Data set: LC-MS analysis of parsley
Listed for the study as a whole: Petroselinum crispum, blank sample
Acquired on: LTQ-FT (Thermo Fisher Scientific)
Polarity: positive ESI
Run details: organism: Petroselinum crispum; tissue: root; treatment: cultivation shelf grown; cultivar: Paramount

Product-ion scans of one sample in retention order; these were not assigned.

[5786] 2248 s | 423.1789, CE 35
225.0928 2
260.9547 1
288.8224 2
293.1472 100
295.1562 1
295.9502 1
297.0636 3
302.2263 2
356.3878 5
377.2491 1
387.2388 1
404.0264 2
405.2275 35
406.2881 1
414.1891 2

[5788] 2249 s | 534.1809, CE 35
161.0766 58
163.0178 5
185.0517 3
187.1891 2
203.0969 14
204.9112 3
244.9779 4
273.1123 4
303.1783 3
319.1638 22
320.8807 38
323.0106 13
335.6828 2
336.9812 44
338.9091 47
340.7659 100
354.6828 13
357.7444 4
358.7498 3
371.2316 3
372.1241 2
395.2812 3
402.2616 2
405.0308 5
411.3193 3
429.0385 6
446.7755 5
454.6556 3
468.2626 4
489.4063 8
490.2922 4
498.4302 12
499.1953 5
515.4349 13
516.2032 50
516.9277 86

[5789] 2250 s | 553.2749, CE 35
177.0971 9
234.1544 100
303.1561 83
320.2090 2
363.3694 5
377.4062 3
403.3238 1
489.3355 2
507.3320 56
535.3264 2

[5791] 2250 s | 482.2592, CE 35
167.0551 7
183.9707 3
271.2529 3
285.0209 3
292.2320 3
307.1569 10
310.7455 4
315.0841 12
317.2778 5
320.0976 8
333.1387 12
340.9586 2
343.0555 6
352.1461 6
353.2115 5
355.3580 4
361.2611 7
362.4243 4
375.0577 3
379.8759 7
384.3172 17
393.2423 13
396.4365 5
402.2740 11
404.2480 4
409.1892 8
413.2074 3
416.3232 3
428.2969 4
436.0432 5
437.1935 6
446.5418 39
463.4069 26
464.3896 100
465.3061 12
473.2400 12

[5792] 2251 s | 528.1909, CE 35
188.9771 1
195.0176 3
231.0069 18
248.9441 24
260.8376 3
272.8698 2
285.0629 3
299.2859 2
302.9176 6
316.8686 2
321.1213 1
330.3701 1
347.3436 2
351.3011 1
361.2329 1
363.2490 1
365.1949 5
366.2325 7
370.8709 2
387.7666 1
389.0947 29
406.2660 14
406.9420 59
424.2355 21
424.9315 100
441.3911 1
446.5238 1
460.2044 10
498.3972 2
509.2639 2
510.1938 4
511.3175 2
516.1631 1
519.5276 1

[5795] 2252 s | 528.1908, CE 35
177.1579 1
195.1701 2
212.9116 2
231.0541 19
233.0322 1
242.9096 2
248.8712 36
260.8306 4
273.2452 2
280.9492 3
286.9740 1
299.0515 2
302.9758 5
316.9053 2
320.9021 4
335.0584 2
347.9179 1
352.0884 2
362.8918 1
365.2859 5
366.0746 5
371.2288 2
388.9659 30
403.8608 1
405.1904 2
406.7573 73
424.3260 26
424.9336 100
431.1201 1
447.2664 1
460.2371 10
492.4561 2
509.4979 2
510.4039 4
511.3751 3
518.8177 2

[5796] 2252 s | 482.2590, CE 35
218.2339 3
238.7603 4
264.3300 4
285.1957 5
302.0245 4
302.9858 6
307.2162 19
314.8879 5
343.3314 7
347.2857 4
352.3878 4
353.1232 6
359.6722 4
361.2484 10
367.2883 5
375.2697 8
384.2247 8
393.2303 6
400.8554 7
402.3218 18
404.6977 5
413.0223 6
420.2678 7
431.2379 4
436.0257 9
437.1648 7
444.8133 4
446.4213 35
447.5184 4
450.9464 16
453.9904 5
463.8000 30
464.4913 100
465.4566 10
473.0916 19
473.9326 5

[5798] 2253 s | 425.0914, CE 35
176.9587 6
219.1776 5
231.0778 14
245.1032 13
248.9773 10
259.9554 5
263.1145 8
293.1982 37
294.1891 47
295.1254 42
297.1887 5
303.0102 5
308.8395 5
323.0193 4
336.6953 5
339.2835 5
344.3389 4
346.6742 6
360.3862 8
361.2972 6
363.2914 8
373.6578 4
376.8109 4
378.3629 8
379.2932 12
380.1979 6
384.1737 7
388.9827 33
394.3484 6
397.2726 7
403.1199 9
406.3126 51
407.2187 100
409.2714 7
415.3345 7
416.1192 9

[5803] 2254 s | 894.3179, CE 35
283.9659 26
303.2635 31
445.1144 18
539.1514 29
558.4376 47
600.4357 29
620.5369 10
655.2504 14
681.9357 54
684.4445 58
709.7112 13
717.1318 14
764.7260 19
818.2126 29
828.7264 35
831.2726 16
842.7928 45
846.2885 17
850.5063 47
858.2532 50
875.3033 100
876.2189 54

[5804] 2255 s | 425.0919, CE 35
126.9638 2
174.9077 3
179.1270 4
185.1491 5
219.2295 3
225.2108 5
230.9832 5
245.0652 13
249.1137 15
250.9977 6
262.2325 6
263.1765 17
293.2141 26
294.1092 32
295.1997 36
302.6788 6
320.9598 6
334.0862 2
346.7284 3
359.1986 2
361.1000 5
365.1117 5
371.1081 4
379.0376 5
380.1004 3
381.0296 3
383.9337 8
389.1859 15
393.3548 3
401.2444 5
403.1654 3
406.3264 41
407.1499 100
408.3069 8
411.1100 4
416.4711 12

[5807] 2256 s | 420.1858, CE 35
126.9732 2
133.0227 4
137.0296 2
150.1321 4
163.1722 2
171.0453 2
175.0167 5
177.0635 2
193.0682 2
205.0708 6
213.0639 2
217.0226 3
223.1604 45
227.0584 3
235.2033 2
240.2832 12
240.9673 18
252.9465 8
256.9530 2
258.0875 17
258.8148 52
270.8730 28
277.1749 4
288.2562 5
290.9797 4
295.1055 100
311.1470 3
323.1276 4
356.9217 2
375.4261 3
376.2901 4
379.0307 2
392.9575 2
395.2086 2
401.4215 6
402.0308 4

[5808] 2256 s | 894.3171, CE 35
260.1586 5
322.8733 8
338.3188 23
454.1573 24
470.4146 7
490.9318 27
494.0957 35
547.1647 19
555.2747 40
557.3474 17
562.0955 20
629.7772 7
674.5214 28
699.4200 6
704.7326 7
717.2379 6
718.4820 8
731.3666 6
765.2599 27
781.3170 40
786.3841 14
788.2139 13
795.5764 8
796.4464 8
846.7823 29
857.4729 20
875.8111 100
876.6102 37
